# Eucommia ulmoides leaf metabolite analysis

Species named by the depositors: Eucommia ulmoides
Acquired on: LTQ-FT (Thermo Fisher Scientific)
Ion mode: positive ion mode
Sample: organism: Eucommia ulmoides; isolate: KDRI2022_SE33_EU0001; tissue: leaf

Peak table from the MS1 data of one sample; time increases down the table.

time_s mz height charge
1287 882.289 1.8e4 1
1287 615.140 1.7e4 -
1287 971.265 1.5e4 -
1287 333.152 1.4e4 -
1289 379.589 2.1e4 2
1289 781.167 1.5e4 1
1289 347.131 1.5e4 -
1292 440.103 3.2e4 2
1292 709.186 2.7e4 1
1292 781.140 2.5e4 1
1292 539.137 2.3e4 -
1292 379.600 1.9e4 -
1292 627.156 1.9e4 -
1292 591.174 1.8e4 -
1292 380.101 1.7e4 -
1292 465.103 1.6e4 -
1294 517.155 5.7e4 1
1294 568.297 3.3e4 -
1294 573.252 3.2e4 -
1294 709.165 3.1e4 1
1294 415.103 2.0e4 2
1294 534.182 1.6e4 1
1294 875.211 1.3e4 1
1299 235.181 6.9e4 1
1300 370.592 4.8e4 -
1300 662.209 4.3e4 1
1300 645.182 3.3e4 1
1300 378.025 3.1e4 1
1300 1304.369 2.5e4 1
1300 663.148 2.4e4 2
1300 441.137 1.7e4 -
1302 289.575 6.5e4 -
1302 308.001 5.3e4 1
1302 1287.342 3.5e4 1
1302 377.042 3.1e4 1
1302 1187.425 2.7e4 1
1302 493.137 2.4e4 2
1302 667.164 2.3e4 1
1302 271.188 2.1e4 -
1302 289.565 1.8e4 -
1302 289.567 1.7e4 -
1302 1309.325 1.6e4 1
1302 376.043 1.5e4 -
1303 386.203 7.5e4 -
1303 391.158 6.4e4 -
1303 964.347 6.3e4 1
1303 969.302 4.5e4 1
1303 311.995 1.6e4 -
1303 290.071 1.4e4 -
1304 346.150 4.8e4 1
1304 924.294 4.4e4 1
1304 351.105 3.0e4 1
1304 453.140 2.3e4 -
1304 929.249 2.0e4 -
1304 371.094 1.9e4 -
1304 782.209 1.6e4 2
1304 391.147 1.5e4 -
1304 964.324 1.4e4 1
1304 947.320 1.3e4 -
1304 307.994 1.3e4 -
1307 235.181 7.7e4 -
1310 346.150 5.2e4 1
1312 445.147 1.7e4 -
1312 581.134 1.6e4 -
1312 930.253 1.3e4 -
1313 598.625 5.1e4 -
1313 289.578 3.4e4 2
1315 811.294 3.8e4 1
1315 233.150 1.8e4 -
1316 1157.261 2.0e4 1
1316 1174.284 2.0e4 1
1316 1157.204 1.9e4 1
1318 289.569 7.7e4 1
1318 1179.276 6.5e4 1
1318 309.998 4.1e4 -
1318 602.135 3.8e4 1
1318 887.196 3.1e4 2
1318 290.079 1.5e4 -
1318 582.158 1.4e4 -
1318 311.995 1.3e4 -
1319 601.108 2.7e4 -
1319 1134.440 2.5e4 1
1319 1117.414 1.3e4 -
1319 601.123 1.3e4 -
1321 1171.274 5.0e4 -
1321 377.042 2.6e4 -
1321 539.270 2.5e4 -
1321 521.260 2.0e4 -
1321 289.580 1.5e4 -
1325 429.210 5.0e4 -
1325 778.278 3.8e4 1
1325 759.199 3.8e4 1
1325 783.233 2.4e4 -
1325 577.177 2.4e4 -
1325 725.230 2.0e4 1
1328 1155.244 1.4e4 -
1330 1177.260 2.5e4 1
1331 380.032 3.5e4 -
1331 883.158 2.5e4 1
1331 905.192 2.2e4 1
